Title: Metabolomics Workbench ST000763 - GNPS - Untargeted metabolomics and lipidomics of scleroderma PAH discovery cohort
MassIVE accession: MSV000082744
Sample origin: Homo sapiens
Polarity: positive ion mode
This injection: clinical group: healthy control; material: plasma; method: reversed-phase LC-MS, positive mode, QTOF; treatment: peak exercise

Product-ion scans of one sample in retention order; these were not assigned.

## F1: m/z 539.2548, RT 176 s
88.114 3
95.091 2
107.051 2
119.080 1
120.089 1
121.098 3
123.115 2
131.052 2
131.088 2
133.071 4
144.053 1
159.081 27
159.103 3
175.014 7
223.172 3
224.176 1
231.080 7
250.192 1
253.130 6
350.317 1
376.369 3
388.257 8
458.415 3
468.385 6
479.242 3
483.170 5
483.195 2
486.388 3
504.395 3
504.411 13
522.335 8
522.425 30
539.254 100

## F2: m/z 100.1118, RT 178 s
53.040 4
55.057 93
58.066 5
83.087 83
100.114 100

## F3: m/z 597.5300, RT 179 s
59.066 3
111.118 2
135.116 3
165.164 3
207.180 2
245.227 9
253.261 3
263.235 11
280.237 3
281.249 42
299.255 10
301.212 2
316.196 4
317.267 27
319.220 4
321.245 5
403.192 3
403.204 3
404.369 4
407.389 6
419.388 2
423.382 3
508.460 5
526.457 4
537.274 16
537.295 9
543.479 3
544.473 20
561.483 26
562.493 100
579.404 3
579.498 65
580.499 20
597.523 32

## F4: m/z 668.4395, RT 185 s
309.210 21
310.212 16
323.226 49
324.230 43
383.242 4
384.243 8
607.497 9
608.503 100
633.511 3
668.441 21

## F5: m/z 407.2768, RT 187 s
59.061 1
149.025 1
163.147 1
165.016 1
324.160 2
324.199 2
324.243 1
325.229 2
347.210 1
347.304 1
349.219 3
389.340 1
407.276 100

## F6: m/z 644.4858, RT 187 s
89.061 1
113.094 1
133.087 2
146.981 1
177.112 2
184.074 2
219.183 1
245.235 1
327.290 2
349.274 2
371.236 1
459.260 2
459.274 4
459.291 2
473.262 8
499.449 2
531.272 2
585.359 14
602.367 1
609.500 4
627.367 6
627.467 8
644.484 100

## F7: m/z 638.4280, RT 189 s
59.063 11
184.078 1
335.175 1
358.211 1
518.371 1
525.182 1
526.174 2
526.197 1
553.258 2
565.246 1
578.370 1
578.459 1
581.241 1
582.221 1
582.246 7
593.360 2
597.327 1
603.454 1
603.516 1
603.547 1
620.295 1
621.307 11
621.503 1
638.426 100

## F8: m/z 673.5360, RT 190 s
329.243 100
367.282 18
389.264 5
613.505 3
673.534 63

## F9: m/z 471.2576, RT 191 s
127.015 1
323.223 1
327.288 3
328.294 21
390.383 1
408.393 1
413.267 7
418.377 2
436.291 14
436.387 4
454.303 6
454.398 1
471.255 100

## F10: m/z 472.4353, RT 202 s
60.086 3
100.114 3
102.128 100
301.144 5
309.210 2
329.304 2
373.388 4
395.253 3
412.257 4
413.265 58
414.268 37
419.387 14
437.392 11
472.435 78

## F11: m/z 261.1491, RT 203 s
71.954 4
98.977 100
99.979 23
139.994 5
140.007 20
141.007 39
158.994 14
159.027 17
159.044 6
159.994 4
160.004 8
160.036 26
200.059 9
200.964 10
201.013 10
201.065 25

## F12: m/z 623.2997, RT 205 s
59.063 9
88.111 1
88.119 1
128.955 1
221.075 2
233.080 4
279.232 1
413.271 3
425.323 1
560.465 5
563.212 4
563.306 1
563.341 4
563.391 1
565.260 2
579.169 3
605.458 1
605.508 1
606.388 1
623.306 100

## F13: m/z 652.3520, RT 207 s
88.113 17
171.136 1
250.176 1
261.109 2
261.138 1
262.116 1
589.360 2
589.500 1
592.228 1
592.414 1
596.291 1
616.178 1
635.295 1
650.284 1
652.351 100

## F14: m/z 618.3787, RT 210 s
88.113 20
228.267 1
413.256 1
531.281 2
558.176 1
559.158 1
573.315 1
577.207 1
616.426 1
618.378 100

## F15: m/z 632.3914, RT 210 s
57.073 1
60.084 1
88.111 1
88.122 1
100.115 3
101.109 1
101.117 1
102.128 26
119.084 1
133.068 1
219.165 2
220.184 1
242.148 1
242.161 1
263.126 1
334.173 1
413.282 1
481.267 1
533.177 1
533.279 7
533.295 3
542.136 5
572.156 2
572.411 4
596.385 2
597.500 1
600.440 1
600.479 5
614.177 6
614.455 2
615.340 4
615.433 3
630.473 2
632.394 100

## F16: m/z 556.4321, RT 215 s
89.060 1
119.087 1
133.065 2
133.086 4
177.091 29
327.201 1
371.225 16
405.210 3
405.305 1
413.267 1
475.444 2
503.442 1
521.378 1
521.454 1
539.281 9
539.386 2
539.425 2
539.465 1
556.434 100

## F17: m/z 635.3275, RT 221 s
163.112 2
215.145 1
219.174 4
223.055 1
241.193 1
271.206 2
279.112 2
297.124 1
305.030 1
335.179 1
361.095 2
417.155 1
467.141 6
523.202 15
579.263 23
594.143 1
618.182 1
635.325 100

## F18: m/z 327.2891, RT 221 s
55.057 4
57.071 7
69.072 4
71.087 9
77.042 7
80.975 4
81.071 4
85.104 7
88.115 21
95.083 6
97.101 7
98.984 64
127.087 4
137.029 5
137.131 4
152.064 17
153.068 5
153.079 3
168.056 10
174.991 39
215.027 22
215.061 10
221.229 4
228.093 11
229.094 6
233.038 18
239.237 26
240.167 4
242.198 5
251.002 39
251.030 4
251.051 21
309.277 100
309.310 6
310.205 10
327.292 48

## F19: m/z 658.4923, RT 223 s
133.066 1
177.091 20
268.187 1
451.345 1
459.251 1
459.270 2
596.828 1
597.414 1
598.404 1
598.418 1
598.431 1
622.449 2
641.385 1
641.415 1
641.502 1
658.487 100

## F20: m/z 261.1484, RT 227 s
54.990 4
88.113 10
98.975 100
99.978 26
101.947 8
107.067 6
140.001 26
141.001 39
141.035 20
158.993 19
159.033 41
160.007 26
160.039 14
177.070 4
178.050 11
184.099 4
201.025 20
201.058 47
220.096 8
226.191 8

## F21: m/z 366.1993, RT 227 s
88.114 36
181.059 4
201.045 6
222.125 3
223.102 6
223.130 3
240.195 3
279.094 100
325.173 3
349.286 5
349.305 3
366.201 33

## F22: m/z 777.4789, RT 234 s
163.111 6
179.107 7
217.158 7
219.174 41
260.164 2
346.181 2
387.215 2
387.328 3
413.265 5
468.205 5
524.276 26
592.256 4
592.277 5
592.354 2
616.175 32
616.198 5
617.183 4
618.202 3
630.312 7
648.325 33
648.365 6
673.379 4
673.405 3
686.367 5
686.403 3
704.385 12
704.424 6
717.306 3
717.379 3
717.443 4
742.439 8
759.508 9
759.563 4
760.431 2
760.474 2
777.483 100

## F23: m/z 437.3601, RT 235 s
71.089 4
88.112 21
113.131 6
149.022 57
150.029 30
167.035 14
168.038 8
210.190 3
242.263 6
261.151 8
279.160 7
280.168 9
284.167 3
303.123 2
315.334 3
350.214 6
350.242 3
350.361 3
354.170 3
354.210 9
377.197 2
377.318 7
384.342 2
391.045 2
391.281 7
391.304 2
392.289 100
395.175 2
402.317 5
402.342 5
419.381 6
420.324 7
420.354 5

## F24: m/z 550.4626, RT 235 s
81.072 2
88.113 5
95.085 2
102.128 2
113.097 24
181.122 1
204.985 3
205.982 1
217.194 1
239.148 4
263.233 1
265.211 2
273.113 3
281.239 1
309.162 1
317.105 9
318.113 7
378.124 2
421.355 21
449.261 1
468.449 1
488.775 2
490.259 33
497.443 12
515.376 3
515.445 16
515.483 2
532.425 1
532.436 2
533.284 5
533.457 59
550.469 100

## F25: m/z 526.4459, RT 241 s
59.065 1
88.113 50
89.061 1
100.112 1
102.131 1
121.099 1
133.064 1
133.084 5
177.110 2
227.205 1
287.248 1
327.199 2
327.213 4
333.280 2
341.182 6
375.258 6
413.244 2
413.266 10
439.252 1
473.441 9
473.470 3
491.372 2
491.425 2
491.448 7
508.419 2
509.367 2
509.413 7
509.455 4
526.442 100

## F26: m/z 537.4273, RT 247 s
59.063 14
88.113 1
281.045 2
282.050 6
337.201 1
386.266 1
417.280 4
477.332 2
519.428 2
537.428 100

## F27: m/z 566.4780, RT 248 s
88.113 21
161.130 2
259.243 2
369.351 100
531.431 2
566.474 86

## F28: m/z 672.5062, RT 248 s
88.112 1
133.064 2
133.083 2
161.135 1
177.090 18
184.066 4
281.122 1
282.301 1
291.230 1
413.285 1
459.264 3
461.293 1
517.512 3
545.503 2
563.504 1
571.398 1
571.408 2
573.326 1
577.070 1
612.213 1
612.392 2
619.535 1
636.393 3
637.405 2
655.372 3
655.422 1
655.512 1
672.505 100

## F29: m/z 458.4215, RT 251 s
88.113 100
155.031 3
173.044 3
285.168 4
286.168 6
357.276 3
397.292 5
398.296 46
416.304 2
417.284 2
423.402 4
441.321 5
441.389 3
458.420 77

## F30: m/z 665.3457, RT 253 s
119.085 14
129.056 1
131.084 2
133.064 17
195.112 2
235.151 7
237.163 25
243.104 2
251.143 2
279.124 11
291.129 1
307.118 7
315.117 1
369.218 2
397.215 2
411.181 10
413.195 2
413.213 2
429.192 7
441.183 3
441.198 5
531.271 4
531.295 1
545.246 8
545.344 2
581.457 1
602.451 1
603.426 5
603.446 1
605.306 1
605.397 3
605.438 1
620.302 1
627.454 2
648.476 1
665.347 100
